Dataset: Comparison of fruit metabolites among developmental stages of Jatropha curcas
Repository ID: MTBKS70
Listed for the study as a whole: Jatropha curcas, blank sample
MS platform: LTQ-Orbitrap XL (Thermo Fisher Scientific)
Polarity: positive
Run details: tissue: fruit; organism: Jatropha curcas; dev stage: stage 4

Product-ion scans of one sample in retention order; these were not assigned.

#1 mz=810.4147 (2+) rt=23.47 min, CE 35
| m/z | rel. int. |
|---|---|
| 308.236 | 51 |
| 456.201 | 38 |
| 538.105 | 37 |
| 665.879 | 107 |
| 666.529 | 102 |
| 679.856 | 372 |
| 680.500 | 438 |
| 681.499 | 60 |
| 722.337 | 86 |
| 723.114 | 125 |
| 727.507 | 32 |
| 728.515 | 31 |
| 736.305 | 840 |
| 737.019 | 999 |
| 738.024 | 129 |
| 788.055 | 258 |
| 788.959 | 86 |
| 793.488 | 95 |
| 801.769 | 377 |
| 802.401 | 88 |
| 994.386 | 69 |
| 1065.422 | 137 |
| 1066.451 | 66 |
| 1164.413 | 282 |
| 1165.543 | 157 |
| 1166.484 | 60 |
| 1221.477 | 107 |
| 1222.522 | 74 |
| 1223.616 | 32 |

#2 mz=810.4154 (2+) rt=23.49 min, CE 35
| m/z | rel. int. |
|---|---|
| 308.221 | 34 |
| 665.776 | 71 |
| 666.607 | 95 |
| 679.794 | 304 |
| 680.414 | 242 |
| 681.096 | 89 |
| 722.646 | 139 |
| 727.754 | 38 |
| 736.584 | 999 |
| 737.574 | 155 |
| 787.787 | 97 |
| 788.614 | 99 |
| 793.158 | 69 |
| 801.416 | 65 |
| 802.182 | 99 |
| 994.450 | 46 |
| 1065.447 | 91 |
| 1066.470 | 42 |
| 1164.500 | 198 |
| 1165.463 | 115 |
| 1166.416 | 40 |
| 1221.525 | 81 |
| 1222.544 | 52 |

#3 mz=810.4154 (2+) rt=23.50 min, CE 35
| m/z | rel. int. |
|---|---|
| 666.042 | 111 |
| 680.064 | 466 |
| 681.033 | 97 |
| 722.627 | 122 |
| 728.081 | 39 |
| 736.580 | 999 |
| 737.555 | 199 |
| 787.844 | 93 |
| 788.629 | 100 |
| 793.157 | 39 |
| 793.979 | 38 |
| 801.713 | 226 |
| 802.453 | 64 |
| 994.385 | 41 |
| 1065.350 | 85 |
| 1066.454 | 41 |
| 1164.444 | 182 |
| 1165.482 | 108 |
| 1166.431 | 42 |
| 1221.519 | 76 |
| 1222.510 | 48 |

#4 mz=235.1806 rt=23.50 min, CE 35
| m/z | rel. int. |
|---|---|
| 86.052 | 999 |
| 87.053 | 65 |

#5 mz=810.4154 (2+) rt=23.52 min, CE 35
| m/z | rel. int. |
|---|---|
| 666.088 | 118 |
| 667.053 | 40 |
| 680.036 | 468 |
| 681.052 | 118 |
| 722.600 | 100 |
| 723.669 | 33 |
| 727.599 | 33 |
| 736.564 | 999 |
| 737.686 | 148 |
| 788.029 | 139 |
| 793.092 | 63 |
| 793.935 | 34 |
| 801.811 | 165 |
| 994.373 | 42 |
| 995.394 | 30 |
| 1065.438 | 81 |
| 1066.506 | 42 |
| 1164.418 | 178 |
| 1165.483 | 108 |
| 1166.449 | 45 |
| 1221.574 | 77 |
| 1222.611 | 51 |

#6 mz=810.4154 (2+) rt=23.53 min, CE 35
| m/z | rel. int. |
|---|---|
| 665.773 | 56 |
| 666.546 | 69 |
| 679.794 | 251 |
| 680.543 | 297 |
| 722.513 | 93 |
| 723.519 | 40 |
| 736.546 | 999 |
| 737.493 | 224 |
| 787.774 | 90 |
| 788.533 | 83 |
| 793.319 | 61 |
| 794.078 | 33 |
| 801.375 | 76 |
| 802.051 | 298 |
| 994.390 | 41 |
| 1065.417 | 76 |
| 1066.474 | 47 |
| 1164.543 | 180 |
| 1165.506 | 109 |
| 1166.432 | 52 |
| 1221.474 | 47 |
| 1222.511 | 53 |

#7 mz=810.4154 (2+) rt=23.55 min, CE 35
| m/z | rel. int. |
|---|---|
| 308.200 | 30 |
| 665.784 | 79 |
| 666.508 | 110 |
| 679.836 | 322 |
| 680.534 | 255 |
| 681.362 | 35 |
| 722.663 | 130 |
| 728.055 | 36 |
| 736.586 | 999 |
| 737.530 | 182 |
| 787.907 | 103 |
| 788.634 | 75 |
| 793.041 | 47 |
| 801.740 | 155 |
| 994.352 | 38 |
| 1065.446 | 83 |
| 1066.448 | 39 |
| 1164.370 | 175 |
| 1165.460 | 119 |
| 1166.474 | 43 |
| 1221.462 | 73 |
| 1222.560 | 52 |

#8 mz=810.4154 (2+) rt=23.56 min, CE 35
| m/z | rel. int. |
|---|---|
| 308.313 | 30 |
| 456.223 | 33 |
| 666.137 | 184 |
| 667.106 | 30 |
| 680.081 | 705 |
| 681.000 | 149 |
| 722.586 | 204 |
| 723.538 | 37 |
| 727.760 | 45 |
| 736.275 | 779 |
| 737.209 | 999 |
| 787.812 | 122 |
| 788.417 | 118 |
| 789.132 | 55 |
| 793.181 | 76 |
| 794.115 | 51 |
| 801.797 | 351 |
| 802.505 | 76 |
| 994.389 | 58 |
| 1065.385 | 119 |
| 1066.413 | 64 |
| 1164.399 | 255 |
| 1165.521 | 175 |
| 1166.456 | 64 |
| 1221.458 | 100 |
| 1222.533 | 77 |
| 1223.507 | 31 |

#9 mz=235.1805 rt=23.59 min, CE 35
| m/z | rel. int. |
|---|---|
| 86.070 | 999 |
| 87.056 | 58 |

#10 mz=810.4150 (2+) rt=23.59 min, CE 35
| m/z | rel. int. |
|---|---|
| 308.189 | 41 |
| 456.224 | 40 |
| 538.330 | 30 |
| 555.227 | 35 |
| 666.161 | 184 |
| 667.258 | 33 |
| 680.097 | 718 |
| 681.149 | 171 |
| 722.394 | 90 |
| 723.122 | 108 |
| 727.627 | 47 |
| 736.380 | 832 |
| 737.156 | 999 |
| 788.125 | 228 |
| 788.935 | 58 |
| 793.403 | 61 |
| 794.133 | 51 |
| 801.885 | 419 |
| 994.340 | 51 |
| 995.404 | 33 |
| 1065.458 | 122 |
| 1066.445 | 64 |
| 1164.404 | 294 |
| 1165.468 | 202 |
| 1166.506 | 52 |
| 1221.498 | 116 |
| 1222.480 | 69 |

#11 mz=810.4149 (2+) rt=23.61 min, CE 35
| m/z | rel. int. |
|---|---|
| 308.282 | 41 |
| 456.140 | 33 |
| 666.155 | 193 |
| 667.044 | 37 |
| 680.024 | 897 |
| 681.041 | 157 |
| 722.347 | 99 |
| 722.983 | 93 |
| 727.683 | 43 |
| 728.420 | 31 |
| 736.281 | 999 |
| 736.991 | 949 |
| 737.857 | 110 |
| 788.098 | 284 |
| 789.013 | 40 |
| 792.647 | 34 |
| 793.510 | 87 |
| 801.702 | 236 |
| 802.518 | 45 |
| 994.282 | 64 |
| 995.409 | 46 |
| 1065.412 | 118 |
| 1066.432 | 78 |
| 1164.388 | 320 |
| 1165.467 | 187 |
| 1166.462 | 63 |
| 1167.528 | 35 |
| 1221.694 | 146 |
| 1222.589 | 66 |
| 1223.479 | 38 |

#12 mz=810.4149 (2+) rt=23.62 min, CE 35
| m/z | rel. int. |
|---|---|
| 308.140 | 30 |
| 666.105 | 120 |
| 680.077 | 482 |
| 681.086 | 105 |
| 722.616 | 118 |
| 727.796 | 38 |
| 736.574 | 999 |
| 737.584 | 214 |
| 788.087 | 162 |
| 789.082 | 35 |
| 793.339 | 31 |
| 794.011 | 40 |
| 801.341 | 39 |
| 801.980 | 238 |
| 994.304 | 41 |
| 1065.426 | 85 |
| 1066.451 | 40 |
| 1164.420 | 189 |
| 1165.472 | 107 |
| 1166.461 | 39 |
| 1221.441 | 69 |
| 1222.465 | 49 |

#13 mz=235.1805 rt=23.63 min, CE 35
| m/z | rel. int. |
|---|---|
| 86.025 | 999 |
| 87.060 | 53 |

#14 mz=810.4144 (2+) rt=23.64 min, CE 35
| m/z | rel. int. |
|---|---|
| 308.198 | 41 |
| 456.147 | 35 |
| 665.987 | 176 |
| 666.935 | 58 |
| 679.769 | 457 |
| 680.378 | 333 |
| 681.049 | 205 |
| 722.600 | 192 |
| 723.593 | 42 |
| 728.336 | 48 |
| 736.232 | 899 |
| 737.113 | 999 |
| 780.373 | 39 |
| 787.738 | 124 |
| 788.530 | 140 |
| 789.410 | 38 |
| 793.321 | 119 |
| 794.127 | 52 |
| 801.777 | 175 |
| 802.520 | 44 |
| 994.465 | 54 |
| 1065.353 | 137 |
| 1066.448 | 75 |
| 1164.455 | 310 |
| 1165.425 | 157 |
| 1166.446 | 53 |
| 1221.469 | 108 |
| 1222.515 | 86 |
| 1223.503 | 38 |

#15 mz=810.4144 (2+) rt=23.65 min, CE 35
| m/z | rel. int. |
|---|---|
| 308.209 | 54 |
| 456.321 | 38 |
| 626.397 | 35 |
| 666.077 | 224 |
| 667.025 | 54 |
| 680.049 | 782 |
| 681.040 | 153 |
| 682.146 | 34 |
| 722.385 | 127 |
| 723.336 | 83 |
| 727.670 | 68 |
| 736.311 | 999 |
| 737.079 | 865 |
| 738.078 | 77 |
| 788.106 | 252 |
| 789.050 | 57 |
| 793.263 | 71 |
| 794.044 | 52 |
| 801.930 | 544 |
| 994.424 | 81 |
| 995.394 | 48 |
| 1065.296 | 147 |
| 1066.387 | 77 |
| 1164.458 | 299 |
| 1165.504 | 206 |
| 1166.581 | 64 |
| 1221.459 | 103 |
| 1222.488 | 94 |

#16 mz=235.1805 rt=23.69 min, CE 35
| m/z | rel. int. |
|---|---|
| 86.038 | 999 |
| 87.025 | 51 |

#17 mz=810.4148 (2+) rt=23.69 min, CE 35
| m/z | rel. int. |
|---|---|
| 308.192 | 46 |
| 456.206 | 47 |
| 665.805 | 106 |
| 666.516 | 129 |
| 680.048 | 713 |
| 681.076 | 166 |
| 722.534 | 214 |
| 723.478 | 39 |
| 727.907 | 59 |
| 736.308 | 816 |
| 737.109 | 999 |
| 787.777 | 92 |
| 788.490 | 187 |
| 793.592 | 98 |
| 801.380 | 95 |
| 802.035 | 379 |
| 994.350 | 70 |
| 995.423 | 39 |
| 1065.341 | 114 |
| 1066.470 | 49 |
| 1164.486 | 312 |
| 1165.511 | 182 |
| 1166.429 | 52 |
| 1221.465 | 111 |
| 1222.504 | 83 |

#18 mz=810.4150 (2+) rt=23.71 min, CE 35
| m/z | rel. int. |
|---|---|
| 665.823 | 84 |
| 666.517 | 67 |
| 680.080 | 462 |
| 680.921 | 67 |
| 681.682 | 31 |
| 722.382 | 65 |
| 722.983 | 58 |
| 736.615 | 999 |
| 737.547 | 178 |
| 787.792 | 81 |
| 788.490 | 97 |
| 793.233 | 42 |
| 794.115 | 51 |
| 801.787 | 140 |
| 994.336 | 44 |
| 1065.445 | 86 |
| 1066.505 | 35 |
| 1164.446 | 201 |
| 1165.482 | 118 |
| 1166.515 | 33 |
| 1221.499 | 76 |
| 1222.569 | 49 |

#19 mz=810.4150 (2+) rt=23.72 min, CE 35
| m/z | rel. int. |
|---|---|
| 308.205 | 44 |
| 456.355 | 31 |
| 666.055 | 172 |
| 667.089 | 64 |
| 680.062 | 693 |
| 681.079 | 163 |
| 722.613 | 179 |
| 723.641 | 48 |
| 727.722 | 36 |
| 736.357 | 999 |
| 737.251 | 908 |
| 787.836 | 133 |
| 788.730 | 170 |
| 793.134 | 65 |
| 793.986 | 74 |
| 801.778 | 392 |
| 802.682 | 110 |
| 994.355 | 39 |
| 995.468 | 33 |
| 1065.382 | 97 |
| 1066.389 | 57 |
| 1164.476 | 250 |
| 1165.467 | 165 |
| 1166.447 | 68 |
| 1221.442 | 129 |
| 1222.507 | 89 |
| 1223.517 | 40 |

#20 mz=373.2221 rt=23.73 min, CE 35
| m/z | rel. int. |
|---|---|
| 119.151 | 74 |
| 135.052 | 116 |
| 175.195 | 138 |
| 193.036 | 265 |
| 211.112 | 999 |
| 328.978 | 73 |
| 355.227 | 45 |

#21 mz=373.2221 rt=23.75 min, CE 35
| m/z | rel. int. |
|---|---|
| 119.156 | 73 |
| 135.090 | 91 |
| 175.124 | 104 |
| 193.027 | 225 |
| 211.054 | 999 |

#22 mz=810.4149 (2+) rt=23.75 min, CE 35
| m/z | rel. int. |
|---|---|
| 666.006 | 108 |
| 679.741 | 276 |
| 680.653 | 337 |
| 722.287 | 61 |
| 723.064 | 75 |
| 736.591 | 999 |
| 737.571 | 177 |
| 787.791 | 77 |
| 788.519 | 105 |
| 793.539 | 54 |
| 801.797 | 244 |
| 802.529 | 63 |
| 994.414 | 45 |
| 1065.379 | 72 |
| 1066.470 | 43 |
| 1164.434 | 188 |
| 1165.506 | 111 |
| 1166.538 | 44 |
| 1221.423 | 60 |
| 1222.448 | 48 |

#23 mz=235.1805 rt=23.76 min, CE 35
| m/z | rel. int. |
|---|---|
| 86.054 | 999 |
| 87.067 | 572 |
| 166.127 | 78 |

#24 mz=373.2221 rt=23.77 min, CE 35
| m/z | rel. int. |
|---|---|
| 119.074 | 70 |
| 135.151 | 96 |
| 175.225 | 98 |
| 193.058 | 215 |
| 211.100 | 999 |

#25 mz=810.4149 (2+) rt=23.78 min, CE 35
| m/z | rel. int. |
|---|---|
| 308.140 | 33 |
| 665.868 | 83 |
| 666.579 | 78 |
| 680.048 | 461 |
| 681.072 | 111 |
| 722.645 | 126 |
| 728.073 | 41 |
| 736.528 | 999 |
| 737.528 | 226 |
| 788.030 | 154 |
| 788.949 | 51 |
| 792.989 | 52 |
| 793.752 | 35 |
| 801.801 | 122 |
| 994.477 | 49 |
| 1065.470 | 81 |
| 1066.474 | 41 |
| 1164.471 | 192 |
| 1165.458 | 106 |
| 1166.524 | 34 |
| 1221.430 | 66 |
| 1222.501 | 51 |

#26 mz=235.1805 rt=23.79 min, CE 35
| m/z | rel. int. |
|---|---|
| 86.062 | 999 |
| 87.073 | 58 |

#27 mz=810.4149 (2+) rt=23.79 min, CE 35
| m/z | rel. int. |
|---|---|
| 308.137 | 33 |
| 456.179 | 31 |
| 666.204 | 154 |
| 680.166 | 523 |
| 680.986 | 126 |
| 722.432 | 61 |
| 723.074 | 105 |
| 736.700 | 999 |
| 737.481 | 320 |
| 788.328 | 128 |
| 789.062 | 71 |
| 793.839 | 45 |
| 802.166 | 566 |
| 802.988 | 82 |
| 994.331 | 43 |
| 995.403 | 40 |
| 1065.353 | 49 |
| 1066.417 | 85 |
| 1164.455 | 147 |
| 1165.478 | 210 |
| 1166.531 | 63 |
| 1221.450 | 55 |
| 1222.445 | 87 |
| 1223.518 | 32 |

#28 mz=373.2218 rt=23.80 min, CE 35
| m/z | rel. int. |
|---|---|
| 119.098 | 65 |
| 135.157 | 93 |
| 175.074 | 97 |
| 193.116 | 209 |
| 211.070 | 999 |

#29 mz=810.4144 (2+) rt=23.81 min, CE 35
| m/z | rel. int. |
|---|---|
| 666.091 | 128 |
| 680.048 | 530 |
| 681.060 | 134 |
| 722.612 | 142 |
| 727.724 | 49 |
| 736.517 | 999 |
| 737.516 | 210 |
| 788.050 | 147 |
| 788.888 | 45 |
| 793.258 | 70 |
| 794.108 | 39 |
| 801.863 | 129 |
| 994.323 | 31 |
| 1065.344 | 93 |
| 1066.420 | 42 |
| 1164.400 | 185 |
| 1165.450 | 139 |
| 1166.542 | 45 |
| 1221.531 | 69 |
| 1222.531 | 45 |

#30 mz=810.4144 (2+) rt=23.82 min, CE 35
| m/z | rel. int. |
|---|---|
| 308.164 | 34 |
| 456.207 | 36 |
| 538.141 | 33 |
| 665.767 | 112 |
| 666.537 | 85 |
| 679.795 | 415 |
| 680.491 | 416 |
| 681.471 | 44 |
| 722.605 | 203 |
| 723.641 | 36 |
| 727.294 | 31 |
| 728.159 | 37 |
| 736.317 | 770 |
| 737.067 | 999 |
| 788.130 | 231 |
| 789.023 | 44 |
| 793.302 | 54 |
| 794.228 | 37 |
| 801.909 | 536 |
| 994.433 | 64 |
| 995.391 | 31 |
| 1065.394 | 124 |
| 1066.470 | 67 |
| 1164.541 | 281 |
| 1165.484 | 185 |
| 1166.538 | 59 |
| 1221.577 | 112 |
| 1222.554 | 59 |

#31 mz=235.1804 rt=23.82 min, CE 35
| m/z | rel. int. |
|---|---|
| 86.083 | 999 |
| 87.028 | 531 |
| 166.149 | 72 |

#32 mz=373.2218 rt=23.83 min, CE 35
| m/z | rel. int. |
|---|---|
| 119.048 | 64 |
| 135.079 | 90 |
| 175.193 | 93 |
| 193.026 | 199 |
| 211.085 | 999 |

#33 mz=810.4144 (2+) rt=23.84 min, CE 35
| m/z | rel. int. |
|---|---|
| 308.303 | 41 |
| 439.124 | 36 |
| 456.269 | 43 |
| 665.847 | 115 |
| 666.530 | 110 |
| 679.883 | 567 |
| 680.542 | 479 |
| 681.543 | 36 |
| 722.672 | 213 |
| 723.522 | 46 |
| 727.704 | 45 |
| 728.457 | 41 |
| 736.285 | 971 |
| 737.020 | 999 |
| 738.034 | 83 |
| 788.072 | 262 |
| 789.060 | 77 |
| 793.127 | 109 |
| 793.918 | 51 |
| 801.792 | 253 |
| 994.473 | 73 |
| 995.506 | 38 |
| 1065.359 | 117 |
| 1066.455 | 88 |
| 1067.496 | 32 |
| 1164.459 | 330 |
| 1165.443 | 182 |
| 1166.435 | 68 |
| 1221.477 | 130 |
| 1222.531 | 77 |
| 1223.514 | 46 |

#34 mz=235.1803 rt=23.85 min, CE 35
| m/z | rel. int. |
|---|---|
| 86.062 | 999 |
| 87.133 | 64 |

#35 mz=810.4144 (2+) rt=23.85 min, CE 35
| m/z | rel. int. |
|---|---|
| 308.179 | 30 |
| 665.859 | 63 |
| 666.481 | 90 |
| 680.071 | 542 |
| 681.020 | 114 |
| 722.699 | 132 |
| 736.624 | 999 |
| 737.463 | 209 |
| 788.140 | 151 |
| 788.954 | 42 |
| 793.002 | 39 |
| 794.071 | 49 |
| 801.765 | 298 |
| 802.500 | 315 |
| 994.372 | 38 |
| 1065.399 | 71 |
| 1066.439 | 64 |
| 1164.444 | 195 |
| 1165.497 | 147 |
| 1166.504 | 49 |
| 1221.509 | 72 |
| 1222.564 | 70 |

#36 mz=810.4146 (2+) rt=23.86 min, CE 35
| m/z | rel. int. |
|---|---|
| 665.809 | 56 |
| 666.573 | 55 |
| 680.067 | 470 |
| 681.057 | 87 |
| 722.372 | 63 |
| 723.001 | 80 |
| 736.562 | 999 |
| 737.570 | 197 |
| 788.027 | 123 |
| 793.140 | 50 |
| 793.862 | 31 |
| 801.819 | 147 |
| 994.333 | 40 |
| 1065.446 | 80 |
| 1066.504 | 40 |
| 1164.438 | 180 |
| 1165.459 | 106 |
| 1166.568 | 48 |
| 1221.486 | 69 |
| 1222.495 | 57 |

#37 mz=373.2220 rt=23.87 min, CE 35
| m/z | rel. int. |
|---|---|
| 119.094 | 66 |
| 175.060 | 104 |
| 193.012 | 203 |
| 211.067 | 999 |
| 329.082 | 54 |
| 355.088 | 48 |

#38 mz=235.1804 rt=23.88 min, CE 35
| m/z | rel. int. |
|---|---|
| 86.048 | 999 |
| 87.151 | 61 |

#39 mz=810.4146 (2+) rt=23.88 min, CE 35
| m/z | rel. int. |
|---|---|
| 666.185 | 152 |
| 666.963 | 48 |
| 679.949 | 309 |
| 680.569 | 417 |
| 722.720 | 156 |
| 723.586 | 41 |
| 736.020 | 31 |
| 736.709 | 999 |
| 737.473 | 304 |
| 787.860 | 38 |
| 788.571 | 158 |
| 793.172 | 48 |
| 794.110 | 48 |
| 801.770 | 196 |
| 802.434 | 438 |
| 994.463 | 38 |
| 995.423 | 35 |
| 1065.423 | 65 |
| 1066.477 | 86 |
| 1164.409 | 142 |
| 1165.368 | 229 |
| 1166.442 | 63 |
| 1221.509 | 61 |
| 1222.481 | 92 |
| 1223.516 | 32 |

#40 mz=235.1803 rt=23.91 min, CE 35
| m/z | rel. int. |
|---|---|
| 86.067 | 999 |
| 87.062 | 58 |
